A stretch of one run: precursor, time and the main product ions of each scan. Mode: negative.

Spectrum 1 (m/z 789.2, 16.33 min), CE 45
strong (>30%): 100.9 119.7 120.0 121.0 134.9 151.5 195.8 201.2 211.5 217.1 256.6 294.9 367.8 475.8 490.0 501.9 523.3 532.7 604.4 636.1 662.0 789.2

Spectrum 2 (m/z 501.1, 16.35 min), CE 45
strong (>30%): 501.1
medium (5-30%): 101.6 114.0 130.8 157.2 157.4 161.3 171.5 211.6 269.5 280.3 286.7 380.3 429.5 442.4 485.0

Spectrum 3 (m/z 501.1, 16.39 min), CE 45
strong (>30%): 134.2 156.0 246.0 367.7 501.1
medium (5-30%): 109.9 121.4 128.8 200.8 260.1 361.5 372.3 403.9 499.5

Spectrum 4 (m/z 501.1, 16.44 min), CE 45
strong (>30%): 501.1
medium (5-30%): 135.2 140.5 295.1 315.3 370.7

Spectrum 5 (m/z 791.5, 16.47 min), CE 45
strong (>30%): 100.2 104.0 108.3 121.0 178.5 200.5 241.7 268.2 295.4 324.3 340.8 436.4 456.3 791.5

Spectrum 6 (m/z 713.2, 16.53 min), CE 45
strong (>30%): 713.2
medium (5-30%): 101.9 149.3 176.9 190.0 199.0 222.8 233.5 245.4 337.1 343.4 634.0

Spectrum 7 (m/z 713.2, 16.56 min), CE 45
strong (>30%): 713.2
medium (5-30%): 102.5 167.1 185.1 207.6 212.6 221.3 273.3 276.3 280.8 333.4 359.8 568.7 586.7 670.2 702.8

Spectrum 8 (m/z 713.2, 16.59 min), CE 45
strong (>30%): 104.8 115.2 119.6 125.5 127.4 137.8 140.3 184.5 214.3 225.8 293.1 495.9 567.7 574.6 669.2 670.2 694.5 713.2
medium (5-30%): 110.5 376.0 400.5 489.1

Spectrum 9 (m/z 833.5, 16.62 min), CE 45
strong (>30%): 121.9 185.3 210.8 223.0 270.8 353.1 373.6 388.6 422.6 548.9 706.1 833.5

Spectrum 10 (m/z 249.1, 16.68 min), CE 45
strong (>30%): 101.0 103.1 121.4 141.7 152.6 185.8 196.3 213.8 215.2

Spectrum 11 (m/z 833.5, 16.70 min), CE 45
strong (>30%): 100.5 104.1 105.2 111.7 280.0 301.1 315.7 338.4 451.1 605.5 630.6 671.2 833.5

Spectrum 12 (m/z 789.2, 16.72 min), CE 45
strong (>30%): 101.5 106.2 117.5 117.9 119.4 124.6 126.6 129.6 129.9 131.9 165.6 174.2 186.3 220.9 235.6 347.3 451.1 462.7 499.0 546.3 778.9 789.2

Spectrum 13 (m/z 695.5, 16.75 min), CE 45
strong (>30%): 117.5 119.5 128.7 129.0 131.2 131.4 141.3 147.3 157.3 167.3 174.4 178.9 233.6 246.3 279.2 531.6 602.5 695.5

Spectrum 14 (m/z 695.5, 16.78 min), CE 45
strong (>30%): 117.0 139.8 146.1 193.3 201.7 209.1 225.4 241.9 242.4 258.8 372.8 479.3 527.4 594.8 599.6 624.9 643.7 695.5
medium (5-30%): 210.1 218.8

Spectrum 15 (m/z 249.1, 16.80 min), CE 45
strong (>30%): 109.0 115.4 125.9 139.4 148.6 148.9 154.5 168.7 176.3 177.6 196.2 198.6 201.0 225.8 228.3 249.1

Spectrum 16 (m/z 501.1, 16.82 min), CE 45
strong (>30%): 104.5 111.1 112.6 118.7 124.1 140.6 152.7 161.1 182.2 226.7 227.3 251.5 262.3 283.4 482.0 501.1

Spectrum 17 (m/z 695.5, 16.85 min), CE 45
strong (>30%): 168.7 258.0 279.2 415.2 695.5
medium (5-30%): 103.3 123.5 134.8 141.6 145.8 158.0 226.3 226.9 265.4 336.4 418.6

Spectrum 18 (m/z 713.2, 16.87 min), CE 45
strong (>30%): 713.2
medium (5-30%): 108.3 118.9 120.4 129.3 198.2 207.5 282.6 307.7 309.4 345.5 560.3 566.3

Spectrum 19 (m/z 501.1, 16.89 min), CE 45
strong (>30%): 501.1
medium (5-30%): 135.1 141.4 241.8 244.2 253.0 263.5 280.7 328.2 365.0 396.4

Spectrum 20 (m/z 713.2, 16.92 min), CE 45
strong (>30%): 669.2 713.2
medium (5-30%): 118.7 123.1 134.6 136.5 141.6 144.1 160.6 168.9 169.1 173.6 222.8 271.4 405.9 558.0

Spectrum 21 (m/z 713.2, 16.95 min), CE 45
strong (>30%): 713.2
medium (5-30%): 122.6 130.7 134.5 135.7 142.2 168.8 169.4 177.8 193.2 224.4 227.7 262.7 267.2 277.7 322.4 329.4 486.3 628.2 669.2

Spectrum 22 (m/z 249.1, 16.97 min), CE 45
strong (>30%): 101.0 117.1 133.5 152.6 154.7 171.3 175.2 249.2

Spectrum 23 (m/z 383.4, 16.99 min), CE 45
strong (>30%): 100.7 102.1 103.3 105.2 108.6 147.4 175.9 180.1 191.4 199.4 243.8 247.1 251.4 319.4 372.7 376.4 383.4

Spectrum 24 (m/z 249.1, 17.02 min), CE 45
strong (>30%): 104.0 121.2 130.0 144.8 148.5 150.5 151.2 156.0 168.9 171.8 191.1 220.9 236.9

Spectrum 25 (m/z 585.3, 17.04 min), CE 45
strong (>30%): 104.7 104.9 109.6 117.7 135.0 140.9 144.3 159.1 226.8 277.5 283.5 285.0 413.1 573.0

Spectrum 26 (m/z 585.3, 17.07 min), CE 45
strong (>30%): 116.7 128.5 130.3 149.9 159.1 181.5 193.4 202.2 268.3 271.1 327.6 458.8 585.3
medium (5-30%): 434.6 434.7

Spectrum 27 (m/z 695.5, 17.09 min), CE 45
strong (>30%): 103.7 110.2 116.1 118.5 120.3 134.9 143.4 145.9 168.5 197.8 209.5 211.2 215.5 258.7 279.2 294.2 479.2 534.2 586.3 695.5

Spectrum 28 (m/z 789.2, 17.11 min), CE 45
strong (>30%): 631.8 789.2
medium (5-30%): 102.8 112.5 117.6 123.1 127.1 140.1 173.1 185.0 185.8 204.8 236.3 256.0 314.6 337.7 410.1 581.8 755.6

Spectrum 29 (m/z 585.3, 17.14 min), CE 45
strong (>30%): 106.4 110.3 122.3 145.1 159.1 163.1 170.7 182.5 221.8 245.8 248.1 251.4 271.6 292.5 507.2

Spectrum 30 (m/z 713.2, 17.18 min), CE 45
strong (>30%): 713.2
medium (5-30%): 105.2 117.5 117.8 129.9 155.1 159.3 160.9 169.5 194.8 207.0 209.4 231.6 262.7 299.8 570.5 615.6 669.2

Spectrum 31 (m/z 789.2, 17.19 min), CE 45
strong (>30%): 145.0 789.2
medium (5-30%): 105.0 110.1 116.7 125.5 133.7 154.8 156.5 163.4 208.4 217.3 222.0 271.9 301.8 442.4 510.1 544.8 657.9

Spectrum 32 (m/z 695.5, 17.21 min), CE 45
strong (>30%): 104.4 108.2 114.0 151.4 234.4 259.0 371.5 397.7 627.2

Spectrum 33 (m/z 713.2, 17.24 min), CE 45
strong (>30%): 111.2 122.1 317.3 482.1 677.0 713.2
medium (5-30%): 109.5 124.4 129.9 134.0 162.5 164.8 191.0 268.5 311.9 352.5 488.3 577.5 603.4 697.0

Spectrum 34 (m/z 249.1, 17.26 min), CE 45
strong (>30%): 103.0 107.4 109.9 116.5 154.8 173.8 210.0

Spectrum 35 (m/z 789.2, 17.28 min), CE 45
strong (>30%): 102.9 115.6 120.8 133.0 138.8 158.8 248.3 304.4 327.8 334.4 789.2
medium (5-30%): 105.5 107.9 306.8

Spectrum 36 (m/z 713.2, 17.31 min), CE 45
strong (>30%): 669.2 713.2
medium (5-30%): 103.8 120.9 151.4 194.6 247.7 251.9 353.5 356.1 370.7 451.6 586.3 673.0 680.6

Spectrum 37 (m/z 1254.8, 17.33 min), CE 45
strong (>30%): 100.0 106.1 117.7 140.2 149.3 154.4 157.9 161.9 169.8 194.4 249.2 293.8 336.0 415.2 467.2 467.3 581.0 728.5 821.8 1023.1 1129.3

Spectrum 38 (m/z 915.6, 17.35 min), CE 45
strong (>30%): 107.5 109.2 110.9 152.2 153.3 190.8 196.7 198.2 219.3 268.7 384.5 402.0 481.1 594.0 702.5 869.3 915.6

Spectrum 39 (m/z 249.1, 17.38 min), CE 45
strong (>30%): 125.2 129.6 227.7

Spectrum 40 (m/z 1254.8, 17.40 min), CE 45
strong (>30%): 106.2 112.2 122.0 122.7 156.2 172.0 183.0 204.8 224.2 240.5 382.3 389.2 497.8 504.3 566.8 1129.4 1132.2 1146.0 1166.3 1203.2

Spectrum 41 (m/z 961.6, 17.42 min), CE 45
strong (>30%): 105.7 108.3 118.7 130.0 138.0 172.8 179.3 198.5 219.5 221.8 234.0 261.1 315.9 325.2 435.2 442.8 459.4 568.0 697.8 741.2 873.4 934.4

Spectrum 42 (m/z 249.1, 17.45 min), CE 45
strong (>30%): 113.9 121.1 122.8 137.0 145.1 168.6 177.7 197.6 229.8 239.4

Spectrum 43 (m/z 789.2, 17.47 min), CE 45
strong (>30%): 250.1 789.2
medium (5-30%): 100.9 102.0 138.6 149.5 162.3 173.7 239.0 296.2 392.7 498.5 500.2 564.2 674.1 722.4 749.8

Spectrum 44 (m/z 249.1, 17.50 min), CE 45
strong (>30%): 158.7 225.6 249.1
medium (5-30%): 124.1 133.8 176.7 180.7 206.4 220.8

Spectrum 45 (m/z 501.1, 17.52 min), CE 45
strong (>30%): 501.1
medium (5-30%): 121.7 129.0 129.1 129.5 144.6 162.5 171.2 263.0 263.0 353.4 446.4 490.8

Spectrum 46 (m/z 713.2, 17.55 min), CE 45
strong (>30%): 713.2
medium (5-30%): 103.1 115.2 129.8 139.6 164.3 191.5 209.1 233.6 240.6 324.4 345.9 425.5 481.9 521.3 677.7 689.0

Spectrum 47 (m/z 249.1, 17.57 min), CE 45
strong (>30%): 100.8 116.9 123.6 170.2 172.0 182.7 249.1

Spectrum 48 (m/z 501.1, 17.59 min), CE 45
strong (>30%): 501.1
medium (5-30%): 117.4 136.1 137.1 171.8 197.5 290.5 298.0 311.4 317.7 340.0 355.3 381.6 396.7 467.9

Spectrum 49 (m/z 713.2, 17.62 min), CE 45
strong (>30%): 113.2 127.6 136.0 137.9 187.5 323.8 432.7 447.1 494.8 669.2 670.2 713.2
medium (5-30%): 122.3 143.7 246.2 347.3 421.0 428.8 453.7 476.3 596.5 624.6

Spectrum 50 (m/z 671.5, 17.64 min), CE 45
strong (>30%): 109.6 117.9 159.0 163.8 182.1 190.4 192.5 223.8 230.6 233.7 307.5 381.0 473.4 491.9 671.5

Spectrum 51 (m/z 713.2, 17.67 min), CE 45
strong (>30%): 244.8 337.2 713.2
medium (5-30%): 101.9 103.0 105.5 105.8 108.3 109.0 138.4 156.2 187.2 215.3 223.2 331.0 606.2 697.2

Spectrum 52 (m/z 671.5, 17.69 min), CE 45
strong (>30%): 101.4 112.6 116.4 119.3 135.3 135.6 142.2 142.9 153.9 217.9 227.9 242.1 255.2 257.9 262.9 391.7 409.0 477.3 671.5

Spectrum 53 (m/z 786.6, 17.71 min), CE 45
strong (>30%): 106.7 107.1 110.8 129.2 129.7 131.5 175.6 206.6 236.8 370.4 399.2 457.9 489.7 604.8 694.5 740.6 747.2 751.7

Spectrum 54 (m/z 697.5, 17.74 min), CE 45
strong (>30%): 697.5
medium (5-30%): 110.6 117.6 126.7 126.9 129.3 133.1 134.4 137.4 186.5 195.9 218.5 219.1 243.4 249.9 281.3 324.9 330.5 381.5 417.2 457.9 534.6

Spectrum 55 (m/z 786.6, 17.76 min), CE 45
strong (>30%): 126.8 131.5 140.7 152.9 161.5 172.3 186.7 187.2 194.1 215.4 222.8 233.7 248.8 269.3 408.7 423.0 447.1 667.3 740.6 747.9

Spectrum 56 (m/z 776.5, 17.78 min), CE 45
strong (>30%): 109.0 109.0 131.9 162.1 180.4 212.3 259.4 285.7 290.0 293.8 311.1 374.3 461.9 466.2 531.8 776.5

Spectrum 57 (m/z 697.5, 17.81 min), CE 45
strong (>30%): 279.2 281.2 697.5
medium (5-30%): 107.8 117.0 123.2 123.7 130.4 143.9 149.4 153.0 155.1 166.5 220.4 228.5 317.1 415.2 418.3 437.1 448.2 569.9 658.5

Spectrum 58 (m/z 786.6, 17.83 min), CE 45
strong (>30%): 121.6 127.8 130.7 159.1 184.0 201.2 262.0 283.8 419.1 478.7 547.3 705.4

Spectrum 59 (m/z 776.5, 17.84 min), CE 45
strong (>30%): 124.7 133.8 138.3 148.0 217.4 231.5 252.3 269.0 273.1 338.4 356.3 449.2 620.6

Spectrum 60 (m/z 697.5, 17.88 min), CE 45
strong (>30%): 279.2 281.2 697.5
medium (5-30%): 102.8 103.1 119.5 132.2 138.3 138.5 138.9 160.3 166.9 183.1 199.3 207.6 210.6 245.2 327.5 359.0 423.6 521.0 593.3

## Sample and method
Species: Hevea brasiliensis
Instrument: Thermo LTQ XL
Material: latex
Method: negative mode, reversed phase C18
Strain: RRIM 600
Sample: sample source: Latex; chromatography: Reversed phase; CERI L-column3 C18 Metal-Free column (100 x 2mm, 2µm)
Data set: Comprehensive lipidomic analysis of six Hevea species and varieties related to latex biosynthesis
